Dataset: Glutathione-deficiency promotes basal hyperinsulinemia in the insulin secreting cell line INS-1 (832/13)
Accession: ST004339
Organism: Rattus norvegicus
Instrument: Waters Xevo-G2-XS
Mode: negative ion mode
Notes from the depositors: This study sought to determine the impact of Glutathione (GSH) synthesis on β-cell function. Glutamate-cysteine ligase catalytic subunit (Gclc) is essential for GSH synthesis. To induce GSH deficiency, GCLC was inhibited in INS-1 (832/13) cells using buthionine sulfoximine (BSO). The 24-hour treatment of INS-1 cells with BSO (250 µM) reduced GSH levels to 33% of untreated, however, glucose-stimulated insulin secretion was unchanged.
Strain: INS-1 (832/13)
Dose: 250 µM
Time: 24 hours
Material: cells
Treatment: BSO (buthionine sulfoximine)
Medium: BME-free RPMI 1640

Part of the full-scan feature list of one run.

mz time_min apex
937.585 2.80 6.0e3
471.137 2.80 5.5e3
907.534 2.80 5.3e4
869.553 2.80 4.4e4
867.540 2.80 2.7e4
544.316 2.80 2.6e4
895.565 2.80 1.5e4
469.139 2.80 1.3e4
251.078 2.80 1.1e4
540.175 2.80 5.5e3
910.558 2.81 4.9e4
935.569 2.81 8.0e3
723.502 2.81 6.0e3
376.077 2.82 7.9e3
542.302 2.82 7.7e3
334.056 2.83 7.3e3
709.506 2.83 6.7e3
883.838 2.83 5.7e4
911.565 2.83 5.0e4
885.852 2.83 5.0e4
810.530 2.83 3.2e4
843.539 2.83 1.5e4
747.498 2.83 1.0e4
749.512 2.83 5.4e3
806.498 2.84 9.8e3
480.532 2.84 3.3e4
871.543 2.84 2.6e4
832.513 2.84 1.8e4
884.080 2.84 1.3e4
492.342 2.84 1.1e4
886.098 2.84 9.1e3
480.708 2.84 8.6e3
782.499 2.84 7.4e3
399.107 2.84 5.2e3
836.544 2.85 7.2e4
530.534 2.85 2.6e4
811.533 2.85 1.4e4
255.232 2.85 1.1e4
808.512 2.85 1.7e4
588.260 2.85 5.9e3
706.175 2.85 5.7e3
152.001 2.85 5.6e3
879.506 2.86 5.4e3
526.291 2.86 4.8e4
582.236 2.86 8.0e3
162.271 2.87 2.1e4
232.922 2.87 5.9e3
119.035 2.87 7.5e4
248.970 2.87 1.0e4
845.550 2.87 5.3e3
144.030 2.87 5.0e3
857.815 2.88 2.6e4
856.509 2.88 1.9e4
699.497 2.88 6.4e3
873.548 2.88 6.2e3
466.295 2.88 1.1e4
157.035 2.88 6.0e3
500.503 2.88 5.5e3
224.951 2.88 5.1e3
516.287 2.89 9.2e3
855.507 2.90 4.0e4
538.263 2.90 1.8e4
560.233 2.90 6.2e3
659.466 2.90 5.1e3
200.951 2.91 9.5e3
498.258 2.91 5.1e3
199.953 2.91 1.4e4
234.929 2.91 6.0e3
265.043 2.91 5.3e3
861.547 2.92 3.7e4
241.964 2.92 7.4e3
278.934 2.92 6.6e3
502.275 2.93 3.1e4
536.249 2.93 9.6e3
406.902 2.93 9.1e3
314.905 2.93 7.3e3
356.911 2.93 6.7e3
786.528 2.93 5.6e3
345.938 2.93 5.5e3
540.176 2.93 5.5e3
242.959 2.93 1.5e4
405.905 2.93 6.0e3
831.503 2.94 1.6e4
829.489 2.94 6.3e3
302.928 2.94 3.1e4
197.956 2.94 3.0e4
476.277 2.94 2.7e4
464.311 2.94 1.8e4
242.962 2.94 1.6e4
398.265 2.94 9.4e3
602.301 2.94 9.0e3
266.996 2.94 8.3e3
300.066 2.94 8.0e3
346.935 2.94 7.9e3
504.267 2.94 6.8e3
298.069 2.95 1.2e4
462.297 2.95 9.9e3
356.915 2.95 7.3e3
833.519 2.96 6.5e4
578.300 2.96 3.6e4
